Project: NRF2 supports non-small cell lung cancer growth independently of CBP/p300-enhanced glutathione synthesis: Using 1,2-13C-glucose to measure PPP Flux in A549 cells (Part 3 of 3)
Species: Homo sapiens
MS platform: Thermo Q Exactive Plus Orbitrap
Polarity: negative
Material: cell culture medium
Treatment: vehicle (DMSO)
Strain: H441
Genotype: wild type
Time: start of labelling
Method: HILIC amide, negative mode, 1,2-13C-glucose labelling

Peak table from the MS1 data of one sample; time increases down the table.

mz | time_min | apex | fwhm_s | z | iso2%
196.909 | 4.73 | 1.9e5 | 47 | - | -
378.563 | 4.73 | 1.6e5 | 6 | - | -
255.685 | 4.73 | 1.3e5 | 5 | - | -
248.846 | 4.73 | 9.8e4 | 4 | - | -
347.044 | 4.73 | 9.0e4 | 7 | - | -
132.922 | 4.74 | 5.7e5 | 38 | - | -
372.559 | 4.74 | 2.3e5 | 4 | - | -
198.983 | 4.74 | 1.1e5 | 14 | - | -
184.714 | 4.74 | 9.6e4 | 8 | - | -
116.933 | 4.75 | 4.5e5 | 8 | - | -
125.899 | 4.75 | 2.2e5 | 2 | - | -
143.020 | 4.75 | 1.1e5 | 8 | - | -
416.747 | 4.75 | 8.3e4 | 4 | - | -
273.883 | 4.75 | 4.7e5 | 56 | - | -
169.876 | 4.75 | 3.0e5 | 10 | - | -
219.007 | 4.75 | 1.6e5 | 35 | - | -
383.071 | 4.77 | 1.0e5 | 2 | - | -
155.063 | 4.77 | 8.4e4 | 7 | - | -
378.814 | 4.77 | 1.3e5 | 7 | - | -
141.070 | 4.77 | 8.1e4 | 6 | - | -
116.968 | 4.78 | 1.4e5 | 4 | - | -
249.099 | 4.78 | 9.8e4 | 6 | - | -
365.063 | 4.78 | 2.4e5 | 7 | - | -
410.585 | 4.78 | 1.0e5 | 5 | - | -
293.786 | 4.78 | 9.7e4 | 3 | - | -
192.911 | 4.78 | 6.2e5 | 66 | - | -
125.899 | 4.78 | 2.5e5 | 3 | - | -
163.051 | 4.78 | 7.9e4 | 17 | - | -
216.992 | 4.79 | 8.1e4 | 15 | - | -
114.933 | 4.79 | 9.5e5 | 84 | - | -
116.923 | 4.79 | 1.4e5 | 4 | - | -
248.846 | 4.79 | 1.1e5 | 6 | - | -
118.926 | 4.80 | 5.7e5 | 77 | - | -
174.946 | 4.80 | 4.9e5 | 69 | - | -
60.001 | 4.80 | 1.7e5 | 5 | - | -
376.390 | 4.80 | 1.7e5 | 5 | - | -
279.997 | 4.80 | 9.7e4 | 16 | - | -
362.733 | 4.80 | 2.9e5 | 7 | 3 | -
116.886 | 4.80 | 1.4e5 | 6 | - | -
129.018 | 4.80 | 1.1e5 | 30 | - | -
136.891 | 4.80 | 1.1e5 | 29 | - | -
288.040 | 4.81 | 5.3e5 | 6 | - | -
242.706 | 4.81 | 1.0e5 | 3 | - | -
384.724 | 4.81 | 7.2e5 | 9 | - | -
282.544 | 4.81 | 6.8e5 | 9 | - | -
210.900 | 4.81 | 1.8e5 | 37 | - | -
371.727 | 4.81 | 1.0e5 | 3 | - | -
194.914 | 4.81 | 8.7e4 | 5 | - | -
566.096 | 4.82 | 5.9e5 | 12 | 1 | -
392.051 | 4.82 | 1.4e5 | 10 | - | -
132.867 | 4.82 | 1.2e5 | 16 | - | -
95.951 | 4.82 | 7.6e5 | 23 | - | -
169.876 | 4.82 | 2.4e5 | 4 | - | -
378.399 | 4.82 | 1.2e5 | 10 | - | -
364.889 | 4.82 | 8.7e4 | 3 | - | -
379.065 | 4.83 | 1.4e5 | 5 | - | -
505.087 | 4.83 | 1.2e5 | 3 | - | -
246.936 | 4.83 | 1.1e5 | 6 | - | -
378.386 | 4.83 | 9.9e4 | 4 | - | -
577.589 | 4.83 | 9.8e4 | 5 | - | -
197.902 | 4.83 | 8.4e4 | 10 | - | -
271.798 | 4.83 | 8.1e4 | 3 | - | -
293.536 | 4.83 | 1.1e5 | 9 | - | -
137.985 | 4.83 | 9.5e4 | 41 | - | -
382.066 | 4.83 | 2.5e5 | 6 | 3 | -
117.054 | 4.83 | 1.3e5 | 10 | - | -
125.899 | 4.84 | 2.5e5 | 5 | - | -
352.927 | 4.84 | 7.9e4 | 6 | - | -
123.901 | 4.84 | 7.4e5 | 53 | - | -
566.598 | 4.84 | 4.8e5 | 11 | 1 | -
350.860 | 4.84 | 3.9e5 | 47 | - | -
382.820 | 4.84 | 1.9e5 | 3 | - | -
283.538 | 4.84 | 1.5e5 | 2 | - | -
293.787 | 4.84 | 9.2e4 | 2 | - | -
343.561 | 4.84 | 9.0e4 | 5 | - | -
391.717 | 4.85 | 1.8e5 | 7 | - | -
390.047 | 4.85 | 1.1e5 | 10 | - | -
352.858 | 4.85 | 8.3e4 | 10 | - | -
94.979 | 4.85 | 1.2e6 | 11 | - | -
384.389 | 4.85 | 8.2e5 | 14 | - | -
142.015 | 4.85 | 6.7e5 | 14 | - | -
385.058 | 4.85 | 3.0e5 | 10 | - | -
283.046 | 4.85 | 2.3e5 | 4 | - | -
97.039 | 4.85 | 9.2e4 | 18 | - | -
511.430 | 4.85 | 8.0e4 | 4 | - | -
372.319 | 4.86 | 1.0e5 | 2 | - | -
116.923 | 4.86 | 1.3e5 | 9 | - | -
347.735 | 4.86 | 1.2e5 | 6 | - | -
379.399 | 4.86 | 9.6e4 | 8 | - | -
99.924 | 4.86 | 2.4e5 | 34 | - | -
169.873 | 4.86 | 8.5e4 | 13 | - | -
577.088 | 4.87 | 1.3e5 | 10 | - | -
377.730 | 4.87 | 1.0e6 | 13 | 3 | -
362.398 | 4.87 | 3.1e5 | 11 | - | -
288.542 | 4.87 | 2.0e5 | 2 | - | -
116.968 | 4.87 | 1.5e5 | 5 | - | -
249.100 | 4.87 | 1.0e5 | 5 | - | -
127.075 | 4.87 | 7.9e4 | 15 | - | -
282.795 | 4.88 | 5.1e5 | 10 | - | -
389.712 | 4.88 | 1.4e5 | 2 | - | -
